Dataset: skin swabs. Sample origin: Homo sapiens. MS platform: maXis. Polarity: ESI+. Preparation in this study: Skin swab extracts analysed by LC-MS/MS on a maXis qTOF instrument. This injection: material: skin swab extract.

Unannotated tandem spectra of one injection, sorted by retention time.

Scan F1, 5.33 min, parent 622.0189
# Ion m/z	Relative
133.0833	6
147.0993	8
168.1056	6
171.1063	8
188.1332	6
191.1285	11
199.0889	6
206.1419	25
220.0983	9
227.1605	8
238.1431	8
253.1346	6
322.1571	7
323.1354	6
325.1461	54
326.1397	12
337.2109	8
342.0677	6
346.2659	7
351.9561	8
366.1721	7
393.9689	6
415.9728	7
459.2870	7
477.9907	6
483.3008	6
504.2150	7
515.1569	7
530.3331	7
540.0145	7
558.0695	6
605.3929	8
619.3748	6
619.8403	8
620.4836	6
622.0258	100

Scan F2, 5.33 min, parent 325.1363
# Ion m/z	Relative
141.1257	53
142.9389	100
160.9478	52
163.0545	55
175.1475	35
178.9820	48
185.1288	51
203.1786	44
226.2153	56
243.2145	61
259.1991	76
261.1954	39
261.2185	42
268.2598	37
277.2816	11
279.2363	78
281.1333	42
285.2719	42
287.1959	97
290.2214	42
291.1873	10
293.6791	48
303.2901	29
306.1652	46
307.2444	38
323.3170	25

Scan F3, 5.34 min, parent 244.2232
# Ion m/z	Relative
95.0820	5
135.1131	4
189.1659	5
226.2198	4
227.2014	5
227.2268	6
244.2272	100

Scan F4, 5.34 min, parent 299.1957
# Ion m/z	Relative
115.0781	18
125.0939	6
137.1335	6
145.0245	8
148.1220	7
154.0754	8
155.0832	11
157.0960	9
159.1190	23
161.1377	9
169.1019	7
173.1270	10
173.1408	8
181.1032	6
182.1028	5
183.1173	8
197.1342	12
198.1404	5
200.1520	4
211.1481	46
212.1555	14
215.1823	5
218.1387	5
221.1357	4
239.1466	5
239.2319	7
253.1588	6
253.1959	100
254.1974	31
255.2137	13
271.1333	5
273.2155	4
279.2841	6
281.2014	9
297.2043	5
299.1999	94

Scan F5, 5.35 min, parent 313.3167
# Ion m/z	Relative
98.9898	8
143.0510	11
149.0933	19
159.1138	10
189.0333	11
194.0142	11
224.0048	2
261.1947	6
268.2656	52
269.1929	8
269.2632	9
274.8628	6
276.1426	15
278.1725	6
294.1653	7
297.0116	7
297.9209	6
311.2440	7
313.3209	100

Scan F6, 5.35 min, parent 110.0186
# Ion m/z	Relative
89.5068	27
98.5113	100
99.5093	33
99.9431	20
107.5167	23

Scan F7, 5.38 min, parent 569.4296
# Ion m/z	Relative
87.0332	12
89.0575	12
102.0689	12
145.0846	16
161.1151	12
176.1233	10
193.0466	19
221.1432	13
228.1193	16
239.1586	12
249.1777	10
270.2406	20
275.1609	14
314.2696	47
315.2723	15
316.1194	11
320.1614	14
323.1403	12
328.2490	10
358.2959	93
359.2957	16
370.2505	19
371.2456	24
402.3216	25
405.7411	11
427.2546	11
446.3409	42
447.3444	11
489.3438	14
490.3736	39
534.3958	41
536.4020	15
552.4109	100
553.4039	45
555.4194	10
567.4188	16

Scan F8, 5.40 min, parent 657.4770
# Ion m/z	Relative
89.0666	8
133.0856	7
146.0938	8
166.0909	11
167.1008	11
175.1336	19
184.0444	11
193.0489	7
196.2119	9
199.1263	11
206.0556	8
221.1336	7
228.1336	9
291.2174	13
305.1542	10
314.2551	10
356.2735	9
357.1425	7
358.2934	23
359.3007	15
372.2721	8
402.3202	54
403.3224	8
405.8559	7
436.2531	8
446.3477	41
490.3719	46
491.4442	9
501.2815	8
534.3917	14
535.4103	20
623.4359	9
640.4591	100
641.4620	39
642.4675	21
654.3391	16

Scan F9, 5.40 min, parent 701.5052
# Ion m/z	Relative
89.0597	10
177.1028	7
193.0606	9
228.1126	7
230.0762	7
241.1779	12
257.0685	11
277.0921	7
283.1245	9
302.0698	11
314.2729	8
315.2800	8
333.2281	7
358.2946	42
380.6928	7
390.7116	8
402.3191	57
403.3156	12
405.7265	11
413.1806	8
444.6988	7
446.3470	64
459.2486	8
471.1787	7
490.3720	68
491.3768	7
502.3244	14
534.4005	52
535.4015	17
578.4244	27
579.4325	13
608.3282	7
684.3894	7
684.4866	100
684.6349	8
685.4788	45

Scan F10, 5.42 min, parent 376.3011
# Ion m/z	Relative
119.0858	8
159.1200	6
175.0778	8
194.1416	16
201.1297	7
212.9310	5
217.1051	5
226.2160	100
227.2197	18
227.2508	4
237.7349	3
261.1346	5
288.2475	3
289.2213	8
295.2196	5
296.2284	4
298.2656	5
299.2114	6
353.1065	3
357.2761	8
357.4080	8
358.0739	4
358.2878	4
374.2704	5

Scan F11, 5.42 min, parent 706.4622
# Ion m/z	Relative
133.0921	6
133.1149	5
221.1504	4
237.0885	5
244.1759	3
261.1294	7
263.0920	3
273.1778	3
291.2347	3
330.1663	5
340.2430	4
349.1724	4
350.1802	4
355.2188	5
361.2352	4
367.1943	5
372.0317	4
389.1170	4
406.4971	7
465.2361	3
469.0875	3
473.1386	4
482.1110	4
501.2508	3
513.7022	5
561.0620	3
591.3862	4
592.3234	3
623.3055	6
627.2928	4
627.4528	4
653.2980	3
663.2220	6
700.3584	3
704.5187	4
706.4708	100

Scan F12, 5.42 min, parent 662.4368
# Ion m/z	Relative
89.0609	15
217.1079	6
234.0729	6
258.1957	8
274.1365	8
278.2275	5
290.1845	6
293.1816	11
294.8190	6
320.2090	7
325.1400	11
349.2741	10
355.1424	5
357.1517	7
359.2379	7
367.2478	5
393.1956	5
403.2135	5
413.1794	6
414.2642	6
417.2285	6
439.0769	7
442.1595	6
457.2665	5
468.3316	7
515.8160	8
532.7672	11
613.3344	8
616.1689	10
620.2434	6
625.4062	8
627.2759	7
645.3359	7
660.4564	11
660.4835	7
662.4455	100

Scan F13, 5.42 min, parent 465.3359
# Ion m/z	Relative
87.0457	2
99.0804	6
101.1002	3
117.0753	2
117.0895	2
133.0862	6
135.1189	3
156.0976	2
157.1237	15
158.1285	2
215.1700	3
226.1758	2
226.2177	100
227.2175	14
243.0805	3
253.1773	2
268.1992	2
269.0316	3
273.1728	3
282.1904	4
291.2180	2
309.2266	2
358.2938	2
367.2564	2
383.2741	3
388.7561	2
407.1649	2
420.3367	4
425.1639	2
446.3420	3
457.2493	2
458.2002	2

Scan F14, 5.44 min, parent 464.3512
# Ion m/z	Relative
85.1056	4
89.0598	4
89.0844	4
101.0945	3
127.1148	4
133.0856	3
158.9587	3
159.1457	3
175.1301	6
177.1172	3
197.9129	3
209.0984	3
215.9253	3
226.2153	100
227.1063	4
227.2228	26
239.1584	4
287.1913	3
329.1940	3
341.1802	3
345.1686	3
345.9817	2
381.2746	4
393.2472	5
397.2258	2
413.1143	3
413.2652	3
416.2025	3
418.3098	3
420.3271	8
421.1905	2
427.2735	3
446.3414	4
447.2380	4
462.2061	3
462.3548	3

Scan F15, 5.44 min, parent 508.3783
# Ion m/z	Relative
89.0582	22
103.0762	29
170.0797	13
178.1205	16
187.1322	12
191.1235	12
199.1728	17
205.1411	13
206.1386	14
213.1814	12
226.2154	100
233.0706	15
245.1572	30
263.1321	17
274.1249	15
302.1946	14
337.2253	17
388.7091	17
391.1822	17
391.2238	13
394.2062	18
435.1721	16
443.2431	19
446.1689	16
462.2728	13
464.3581	34
465.3645	21
467.0133	15
471.0867	15
471.3393	22
471.8702	14
483.2633	16
492.3409	22
505.3668	16
506.3852	12
508.3839	60

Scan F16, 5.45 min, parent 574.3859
# Ion m/z	Relative
133.0873	11
136.0590	16
176.1142	9
177.1140	11
191.1477	8
221.1564	5
226.2163	7
227.2227	15
228.1179	6
239.1413	10
249.1648	11
253.2149	19
259.1076	6
288.1629	6
296.1714	11
317.2180	7
366.2715	7
371.1867	9
387.0111	6
402.3069	12
426.2776	6
439.8372	10
446.3259	8
449.2801	14
452.0796	8
454.2757	6
467.2899	8
490.9416	11
515.2905	5
518.3251	13
547.3350	9
560.3570	7
571.3881	5
572.2345	7
572.3257	10
574.3940	100

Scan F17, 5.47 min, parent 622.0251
# Ion m/z	Relative
89.0593	11
110.9453	7
133.0890	10
143.0922	11
147.1207	8
175.1222	7
177.1050	7
193.1230	6
194.0433	7
226.9743	11
229.1472	10
230.9310	11
248.9719	8
307.1688	10
320.2360	7
325.1518	20
327.1588	19
333.9512	10
343.1376	7
359.1270	9
413.1845	7
414.2328	8
416.1976	6
457.2858	8
479.0233	7
501.0490	8
505.2467	10
540.0124	10
597.3584	8
600.3015	7
601.3603	8
603.3519	7
606.4065	7
619.3901	14
619.4210	12
622.0250	100

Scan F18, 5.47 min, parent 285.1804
# Ion m/z	Relative
85.0642	49
115.0719	14
156.0810	12
163.0764	9
183.0801	27
185.0923	8
195.0787	14
197.1211	4
197.1422	19
198.1046	15
201.1297	6
207.1119	9
221.1314	13
225.1274	36
225.1600	9
226.1277	12
239.1426	9
249.1844	15
252.1438	10
254.1138	9
267.1747	100
268.1742	27
274.2180	8
283.1720	7

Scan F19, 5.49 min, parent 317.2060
# Ion m/z	Relative
97.0652	36
97.0972	27
117.0649	15
121.0629	38
133.0992	100
151.1152	39
153.1654	23
159.1208	13
173.1284	39
187.1071	33
189.1352	37
199.1713	33
205.1263	31
221.0241	29
241.1861	24
251.0822	27
251.1907	17
255.2159	27
263.2422	93
273.2361	29
277.1366	37
280.2406	31
281.2620	51
282.2505	33
296.1286	42
299.2011	59
300.1428	46
300.8629	33
301.2192	47
303.9255	11

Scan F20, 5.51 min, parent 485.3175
# Ion m/z	Relative
103.0813	34
115.1130	32
133.0885	72
147.0995	36
187.1450	77
194.0488	43
201.1698	36
205.1548	38
206.1439	29
208.1789	24
223.1647	35
239.1444	29
242.8829	29
247.1209	36
251.0733	33
303.1987	27
306.2463	33
306.2817	100
307.2776	24
315.1548	28
333.2558	31
350.2999	30
367.2332	31
373.2380	27
394.2050	42
404.1654	39
406.3254	34
411.3195	31
437.1410	31
439.3076	29
441.1859	37
442.3051	40
450.3080	31
457.4538	30
482.2415	30
483.3331	34

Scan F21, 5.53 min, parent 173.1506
# Ion m/z	Relative
89.0587	100
91.0523	8
103.0720	11
104.0962	4
111.0828	9
117.0905	23
131.1052	11
131.9280	12
135.1192	16
135.1439	12
149.9405	38
155.1467	6
156.1425	16

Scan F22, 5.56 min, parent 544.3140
# Ion m/z	Relative
89.0588	5
115.0758	3
133.0834	7
145.0827	3
146.9752	2
166.1042	4
191.1330	4
193.0461	3
207.0637	4
221.0706	4
228.1205	100
229.1244	18
251.0905	3
261.1274	2
298.1583	3
310.9647	3
311.1987	2
321.1836	8
322.1974	3
329.2002	3
339.1891	11
339.2549	3
393.1594	3
395.2574	2
422.6841	3
428.3303	4
449.2751	3
460.2913	2
472.3466	3
480.7607	3
481.2484	2
507.4889	2
510.0057	3
510.4981	3
520.7880	3
533.2867	4

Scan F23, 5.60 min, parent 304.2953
# Ion m/z	Relative
90.9804	5
91.0554	8
94.0713	2
110.1054	8
123.1176	5
124.1272	6
135.0958	5
136.1119	12
145.1012	4
160.1178	6
163.0888	1
179.1065	4
201.1617	6
203.1774	3
206.1247	7
212.2383	20
219.0993	6
221.1552	7
233.1547	4
246.1985	2
255.2084	2
259.2041	3
259.2692	4
270.2011	4
274.2275	5
285.2235	4
287.2549	3
301.8287	4
302.2087	1
304.2995	100

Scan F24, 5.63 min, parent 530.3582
# Ion m/z	Relative
89.0549	3
103.0752	2
105.0433	2
133.0851	6
147.0992	2
187.1112	2
191.0911	2
191.1288	3
192.0211	3
205.1382	3
249.1783	2
283.1799	2
303.1490	3
311.1595	3
393.2187	2
405.3174	2
420.1758	2
436.2071	2
443.1150	2
449.1138	2
449.1678	2
457.3178	2
459.7237	3
464.2983	3
471.2863	2
488.0028	2
502.3056	2
505.7905	3
507.8401	2
511.3479	2
511.3888	3
515.3026	2
527.4097	3
527.8109	4
528.4201	4
530.3654	100

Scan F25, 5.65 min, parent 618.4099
# Ion m/z	Relative
89.0622	3
127.1128	2
133.0841	3
160.1232	3
167.0175	3
189.1136	2
199.1637	3
201.1161	3
219.1627	2
221.1485	5
224.1403	3
229.1248	2
261.1859	4
277.1720	3
315.2760	4
334.1901	3
339.1584	2
361.1759	3
378.1976	3
381.2443	2
403.2378	2
421.1294	2
426.3159	2
445.7483	2
448.3262	3
451.2713	3
496.0834	3
540.0115	6
574.1509	3
587.4025	2
602.1127	2
603.3981	2
616.3286	2
616.3910	3
616.4565	5
618.4178	100

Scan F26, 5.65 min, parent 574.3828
# Ion m/z	Relative
103.0380	47
117.0901	46
133.0833	74
189.1118	43
197.0632	53
215.2028	43
228.1237	89
231.0905	40
251.1462	58
277.1985	46
307.0435	47
317.1736	43
319.2272	51
324.9075	40
325.1212	42
326.2146	38
361.1877	35
362.3117	53
363.1747	35
369.1447	47
387.2369	44
388.2117	45
403.3158	37
405.2495	42
446.7642	48
461.2600	41
485.2512	65
493.3534	40
494.2541	60
552.3146	49
557.3376	43
564.3374	49
565.3525	37
572.2940	37
572.4278	100
572.4856	65

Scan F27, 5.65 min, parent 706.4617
# Ion m/z	Relative
177.1157	67
187.0358	47
193.0455	69
206.1413	35
228.1145	32
235.9313	50
249.1787	41
294.2315	43
317.1734	34
321.2428	33
335.2333	39
373.2384	35
384.2104	80
386.0909	57
387.0395	34
393.2141	33
399.1723	100
400.1456	40
417.2227	40
419.7317	44
427.2842	45
429.2028	52
434.1900	58
452.1389	38
499.1876	45
500.3358	40
546.7516	34
573.2706	35
588.4284	44
609.8215	32
645.4338	33
685.5080	32
686.4970	34
702.4909	32
703.4917	48
704.5107	51

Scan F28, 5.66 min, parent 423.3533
# Ion m/z	Relative
159.1445	9
186.1393	14
187.1449	31
204.1737	8
233.0723	18
270.1089	16
283.1750	15
297.2336	19
303.1639	14
317.1953	15
318.2251	4
320.2455	16
320.2982	100
321.2957	15
341.2676	36
342.2660	13
343.1753	4
344.9623	7
377.1863	5
381.1247	10
397.2278	10
402.0238	17
406.3575	17
417.1394	12
419.2278	15
421.2531	11

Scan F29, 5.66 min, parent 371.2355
# Ion m/z	Relative
113.1441	10
134.0908	11
147.0933	9
173.0936	7
199.1291	8
228.0701	12
231.0702	10
268.2515	2
275.2584	15
297.1877	5
313.1212	14
336.3185	3
342.2646	1
369.1633	10
369.2038	11
369.3713	2
371.2404	100

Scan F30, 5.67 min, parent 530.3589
# Ion m/z	Relative
124.0343	6
133.0870	4
191.1389	4
193.0461	5
214.1562	8
217.1071	4
217.1220	4
219.1391	4
228.1146	8
233.0461	3
244.1641	6
283.2002	6
288.1527	6
299.1957	4
317.1232	4
348.2079	4
349.1765	4
355.2145	3
359.1684	2
367.2339	4
386.7220	7
395.2710	3
406.3572	3
428.3251	3
433.1557	4
437.3218	6
449.3497	9
453.3319	6
471.2394	3
507.2936	4
511.3836	5
512.4033	3
527.2162	4
528.2092	3
528.3987	7
530.3655	100

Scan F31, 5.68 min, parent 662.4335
# Ion m/z	Relative
127.1510	30
129.0556	42
133.0944	29
183.1378	27
191.1272	27
199.1206	27
211.2045	28
221.1383	30
230.1408	26
259.1534	26
265.1671	24
267.1497	20
267.2415	32
280.0735	32
317.2089	26
337.1733	100
337.2410	21
339.2541	19
343.1493	22
347.2245	44
393.1561	26
395.2638	19
448.1316	28
479.2466	23
487.2267	27
496.8075	20
551.2224	24
561.3986	22
581.3683	19
620.2598	24
643.4661	20
644.4123	21
652.7072	18
660.3201	33
660.4957	29

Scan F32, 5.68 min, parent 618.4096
# Ion m/z	Relative
85.0671	8
89.0583	5
133.0868	7
207.1614	5
226.2139	7
228.1211	9
230.1336	5
249.8951	6
250.9754	6
253.1505	10
261.1376	7
289.2180	5
291.1946	5
303.2314	8
304.2530	6
305.1608	9
305.2053	5
309.1944	6
315.2048	6
315.2730	6
327.1961	5
337.1758	8
371.2278	6
382.2540	6
383.2789	6
385.0764	5
385.1891	6
386.2237	5
414.1838	5
475.9937	5
485.2822	6
534.3052	5
558.2810	5
611.3441	6
616.4629	22
618.4155	100

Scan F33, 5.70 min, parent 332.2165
# Ion m/z	Relative
97.0277	2
102.0539	6
149.0970	7
171.1140	8
173.0993	10
173.1320	9
181.0995	6
187.1118	33
188.1143	17
201.1282	4
209.1772	7
213.1291	6
245.1817	5
284.1697	6
315.1537	7
315.1982	100
315.2462	7
316.2075	25

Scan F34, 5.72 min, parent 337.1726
# Ion m/z	Relative
109.0993	18
133.0819	3
135.1200	13
151.0913	15
153.0939	9
174.1365	11
189.1232	14
199.9746	14
230.1923	17
243.2258	17
253.1852	8
255.1034	7
256.2094	12
271.2005	39
272.2005	24
275.1984	3
289.2167	22
290.2178	10
291.1605	16
291.2325	19
317.2032	17
318.2125	21
319.2298	10
319.2615	11
319.7621	6
335.1854	17
335.2039	15
335.2336	38
335.3023	14
337.1733	100

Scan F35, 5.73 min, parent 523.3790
# Ion m/z	Relative
87.0510	8
99.0800	15
101.0441	10
115.0909	8
117.0966	8
147.1171	9
157.0523	7
157.1213	100
181.1236	7
182.1760	10
215.1642	23
215.1937	9
217.0969	11
221.0816	9
229.1278	8
240.2281	12
273.2083	10
279.1520	10
296.2256	9
323.1798	10
323.2272	10
328.2699	7
333.2561	10
367.2010	7
371.2263	8
376.1934	8
380.2926	7
391.2737	9
422.2488	8
441.0753	9
443.2582	8
471.3499	7
508.3736	8
520.3291	10
520.3826	8
521.3065	8

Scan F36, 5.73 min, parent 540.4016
# Ion m/z	Relative
90.0666	20
147.0886	16
157.1199	95
158.1266	19
179.1457	14
195.1176	20
215.1638	48
216.1645	19
228.1160	25
255.2413	58
256.2463	14
257.2452	14
263.1816	13
273.2069	23
284.2233	13
336.2385	19
349.2363	21
353.2704	19
361.1740	27
379.1936	23
382.0540	13
390.1956	13
413.2602	18
426.2625	13
459.3305	53
476.3527	18
490.2588	16
494.3568	14
494.4137	32
500.3712	13
522.3714	20
523.3820	100
537.3074	14
537.4080	35
538.4116	41
540.4095	92

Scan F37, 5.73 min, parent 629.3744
# Ion m/z	Relative
121.0872	15
133.0846	20
146.0954	22
148.1048	22
157.1009	15
204.1208	15
237.0833	12
286.2342	14
298.0226	11
299.1943	20
305.2610	13
315.1994	43
316.1992	16
317.2156	17
326.1843	26
341.2643	22
342.2597	15
349.2115	14
390.3313	12
395.1414	12
408.3136	14
443.1916	13
469.2744	24
503.3531	28
504.3572	13
509.2870	14
547.3763	100
569.3122	17
583.4468	20
591.4277	19
606.2964	15
617.4448	18
620.8271	16
622.8746	14
626.4066	14
627.4261	16

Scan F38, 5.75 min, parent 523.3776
# Ion m/z	Relative
99.0795	34
107.0868	7
115.0724	16
129.0779	11
133.0868	8
157.1221	100
170.0277	7
189.1429	11
193.0482	7
215.1613	30
249.1660	12
259.1653	10
267.1586	6
269.1325	7
277.1434	10
283.1918	8
309.2231	7
314.2610	7
324.1521	6
333.1996	6
341.2804	8
342.1845	8
361.2275	7
385.2909	9
394.2182	6
418.2179	7
443.2490	10
461.1910	8
476.7344	9
484.3667	9
507.3480	9
520.3503	8
521.2271	10
521.2786	7
521.3403	9
523.3802	8

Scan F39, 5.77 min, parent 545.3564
# Ion m/z	Relative
89.0587	11
103.0746	12
148.1071	14
159.1381	14
171.1029	10
199.0702	10
226.1055	10
228.1203	100
229.1256	20
230.1341	15
235.1520	12
272.1713	10
279.1652	12
289.1872	15
337.2535	10
338.1853	13
339.1982	10
341.2004	11
351.2375	14
356.6936	11
368.3357	11
389.2770	12
403.2391	9
438.2634	11
441.0424	10
450.3752	9
466.3731	15
472.3587	10
478.7842	9
488.2258	11
500.3561	12
503.3140	23
516.3204	10
542.3753	11
543.0719	11
543.3679	12

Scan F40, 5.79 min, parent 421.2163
# Ion m/z	Relative
87.0438	4
89.0611	5
240.2427	4
257.1777	2
257.2335	2
282.0638	3
292.1009	3
297.2358	4
319.1898	3
323.0138	3
328.1251	2
339.2061	3
340.1725	3
341.2664	100
342.2701	25
343.2682	10
345.1765	3
345.3367	2
359.2257	3
363.1724	4
376.1910	3
377.1845	3
386.2617	3
397.1420	7
404.1703	3
418.1492	3
